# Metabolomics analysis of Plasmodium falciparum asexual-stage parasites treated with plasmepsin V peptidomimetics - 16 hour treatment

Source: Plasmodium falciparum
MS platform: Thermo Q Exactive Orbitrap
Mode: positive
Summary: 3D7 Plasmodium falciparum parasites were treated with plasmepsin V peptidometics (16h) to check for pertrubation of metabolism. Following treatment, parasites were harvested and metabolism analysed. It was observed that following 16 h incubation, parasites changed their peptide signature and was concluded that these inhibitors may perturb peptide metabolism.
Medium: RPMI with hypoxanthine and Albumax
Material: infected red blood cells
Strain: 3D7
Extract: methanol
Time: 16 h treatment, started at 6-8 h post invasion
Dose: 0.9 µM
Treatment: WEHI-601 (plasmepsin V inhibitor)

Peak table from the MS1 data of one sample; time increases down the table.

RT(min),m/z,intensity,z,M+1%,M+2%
3.66,606.553,1.0e5,-,-,-
3.66,599.497,9.0e4,-,-,-
3.68,369.351,2.3e5,1,36,-
3.68,852.556,2.0e5,-,-,-
3.68,887.561,1.9e5,-,-,-
3.68,575.502,1.7e5,-,-,-
3.68,628.539,1.2e5,-,-,-
3.68,878.568,1.1e5,-,-,-
3.68,820.516,5.0e4,-,-,-
3.68,87.951,3.6e4,-,-,-
3.69,725.395,2.2e5,-,-,-
3.69,880.589,2.0e5,1,64,-
3.69,339.289,1.9e5,-,-,-
3.69,796.582,1.8e5,-,-,-
3.69,800.550,1.5e5,-,-,-
3.69,934.785,1.5e5,-,-,-
3.69,313.274,1.4e5,-,-,-
3.69,747.503,1.3e5,-,-,-
3.69,584.525,1.3e5,-,-,-
3.69,721.554,1.3e5,-,-,-
3.69,770.498,6.2e4,-,-,-
3.71,772.520,2.9e5,1,40,-
3.71,632.524,2.8e5,-,-,-
3.71,664.456,2.6e5,-,-,-
3.71,697.364,2.6e5,-,-,-
3.71,798.532,2.2e5,-,-,-
3.71,631.623,2.1e5,-,-,-
3.71,603.532,2.0e5,-,-,-
3.71,952.803,2.0e5,-,-,-
3.71,688.584,1.9e5,-,-,-
3.71,932.787,1.5e5,-,-,-
3.71,621.600,1.3e5,-,-,-
3.71,608.524,1.3e5,-,-,-
3.72,669.333,2.8e5,-,-,-
3.72,686.569,2.8e5,1,54,-
3.72,605.549,2.6e5,-,-,-
3.72,647.458,2.3e5,-,-,-
3.72,89.617,2.3e5,-,-,-
3.72,1194.814,2.0e5,-,-,-
3.72,634.612,1.8e5,-,-,-
3.72,641.510,8.3e4,-,-,-
3.72,656.523,7.3e4,-,-,-
3.74,617.510,2.6e5,-,-,-
3.74,430.376,2.4e5,-,-,-
3.74,566.550,2.1e5,-,-,-
3.74,628.603,2.1e5,-,-,-
3.74,622.610,1.9e5,-,-,-
3.75,89.953,9.2e4,-,-,-
3.77,670.610,2.9e5,-,-,-
3.77,331.254,2.5e5,-,-,-
3.77,86.727,1.5e5,-,-,-
3.77,89.729,1.3e5,-,-,-
3.78,586.540,3.0e5,-,-,-
3.78,856.579,1.9e5,-,-,-
3.78,822.635,1.5e5,-,-,-
3.78,89.840,1.1e5,-,-,-
3.80,90.178,2.9e5,-,-,-
3.80,815.628,2.0e5,-,-,-
3.81,739.507,3.0e5,-,-,-
3.81,641.304,2.7e5,-,-,-
3.81,86.949,2.4e5,-,-,-
3.81,90.290,1.2e5,-,-,-
3.83,87.735,3.1e5,-,-,-
3.83,820.617,2.7e5,-,-,-
3.83,89.954,1.5e5,-,-,-
3.83,89.730,1.4e5,-,-,-
3.83,92.733,9.2e4,-,-,-
3.84,90.178,3.0e5,-,-,-
3.84,771.568,2.7e5,-,-,-
3.84,86.727,2.4e5,-,-,-
3.84,754.527,2.0e5,-,-,-
3.86,818.600,2.7e5,-,-,-
3.88,783.646,1.6e5,-,-,-
3.88,86.839,1.2e5,-,-,-
3.89,268.190,9.7e4,-,-,-
3.91,189.640,1.2e5,-,-,-
3.92,279.159,3.0e5,-,-,-
3.92,189.892,1.3e5,-,-,-
3.92,90.520,1.2e5,-,-,-
3.92,755.536,1.2e5,-,-,-
3.94,636.899,2.5e5,-,-,-
3.94,666.419,2.5e5,-,-,-
3.94,360.323,1.2e5,-,-,-
3.94,195.102,1.1e5,-,-,-
3.95,609.885,2.7e5,-,-,-
3.95,355.368,1.1e5,-,-,-
3.97,627.395,2.1e5,-,-,-
3.98,745.598,2.7e5,-,-,-
3.98,86.728,1.6e5,-,-,-
3.98,779.859,1.2e5,-,-,-
4.00,736.087,2.8e5,-,-,-
4.00,843.726,2.5e5,-,-,-
4.00,190.144,2.3e5,-,-,-
4.01,757.618,2.9e5,-,-,-
4.01,780.110,2.9e5,-,-,-
4.01,620.211,2.2e5,-,-,-
4.03,739.459,2.4e5,-,-,-
4.03,705.774,2.2e5,-,-,-
4.04,646.741,3.2e5,-,-,-
4.04,774.481,2.8e5,-,-,-
